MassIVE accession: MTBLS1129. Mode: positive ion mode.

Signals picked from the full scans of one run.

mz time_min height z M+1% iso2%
421.443 6.37 1.0e4 - - -
359.205 6.37 2.6e3 - - -
517.390 6.37 2.6e3 - - -
315.180 6.38 5.6e3 - - -
449.506 6.38 4.2e3 - - -
121.064 6.38 3.5e3 - - -
255.144 6.38 3.3e3 - - -
546.364 6.38 2.9e3 - - -
472.359 6.38 1.4e4 1 25 -
271.154 6.38 1.1e4 1 16 -
465.259 6.38 8.6e3 1 21 -
125.083 6.38 3.0e3 - - -
184.002 6.39 9.6e3 - - -
405.467 6.39 8.4e3 - - -
377.207 6.39 4.3e3 1 24 -
428.333 6.39 1.2e4 1 25 -
356.279 6.39 6.7e3 1 24 -
223.990 6.39 2.1e3 - - -
530.322 6.40 1.0e4 1 27 -
435.307 6.40 8.1e3 2 51 -
389.302 6.40 4.0e3 - - -
463.266 6.40 2.3e3 1 37 -
869.611 6.40 2.3e3 1 47 -
237.002 6.40 2.2e3 - - -
240.267 6.40 2.2e3 - - -
400.546 6.41 1.5e4 - - -
282.903 6.42 4.2e3 - - -
229.139 6.42 3.4e3 - - -
236.999 6.42 2.6e3 - - -
247.891 6.42 2.4e3 - - -
215.927 6.42 2.0e3 - - -
437.195 6.43 3.8e3 - - -
215.924 6.43 2.2e3 - - -
185.117 6.44 4.0e3 - - -
260.133 6.45 6.1e3 - - -
251.642 6.45 3.8e3 - - -
301.609 6.45 3.5e3 2 33 -
536.229 6.45 2.8e3 - - -
278.604 6.45 2.6e3 - - -
354.282 6.45 2.5e3 - - -
308.294 6.45 2.4e3 - - -
581.250 6.45 2.1e3 - - -
586.241 6.45 2.1e3 - - -
462.298 6.45 1.5e4 1 22 -
480.530 6.45 8.2e3 - - -
335.124 6.45 5.9e3 1 22 -
472.363 6.45 4.6e3 - - -
498.228 6.45 4.1e3 - - -
459.241 6.45 2.8e3 - - -
457.200 6.46 2.3e3 - - -
520.305 6.46 3.7e3 2 54 -
470.384 6.47 3.6e3 - - -
331.126 6.47 2.4e3 - - -
392.157 6.47 2.3e3 - - -
272.666 6.47 6.5e3 1 25 -
623.298 6.47 6.2e3 1 28 -
475.411 6.47 4.3e3 1 32 -
541.328 6.47 3.7e3 2 68 -
562.243 6.47 3.0e3 1 28 -
629.311 6.47 2.5e3 - - -
331.623 6.47 2.3e3 - - -
499.805 6.47 2.1e3 - - -
284.330 6.48 1.5e4 1 21 -
322.630 6.48 9.9e3 2 40 -
504.344 6.48 7.6e3 1 24 -
438.511 6.48 5.4e3 - - -
314.642 6.48 4.6e3 1 24 -
560.309 6.48 4.4e3 1 29 -
525.301 6.48 4.0e3 - - -
499.297 6.48 3.7e3 2 51 -
485.263 6.48 3.7e3 - - -
590.332 6.48 3.6e3 - - -
435.215 6.48 3.3e3 - - -
506.277 6.48 3.1e3 - - -
285.331 6.48 2.8e3 - - -
258.130 6.48 2.5e3 - - -
238.627 6.48 1.5e4 - - -
476.245 6.48 1.2e4 1 21 -
266.284 6.48 3.3e3 - - -
456.220 6.48 3.2e3 - - -
354.287 6.48 2.8e3 - - -
474.226 6.48 2.6e3 - - -
539.242 6.48 2.2e3 1 37 -
257.598 6.48 2.1e3 - - -
260.658 6.49 4.0e3 - - -
474.219 6.49 2.3e3 - - -
410.167 6.49 3.6e3 - - -
525.228 6.50 6.6e3 1 18 -
389.305 6.50 4.0e3 1 29 -
372.348 6.50 1.3e4 1 21 -
552.304 6.50 1.1e4 - - -
507.217 6.50 9.8e3 1 22 -
284.640 6.50 8.0e3 2 31 -
568.271 6.50 7.2e3 - - -
752.518 6.50 3.4e3 - - -
512.315 6.50 3.0e3 1 25 -
448.340 6.50 2.9e3 - - -
276.650 6.50 2.0e3 - - -
188.920 6.51 9.6e3 - - -
338.343 6.51 8.9e3 - - -
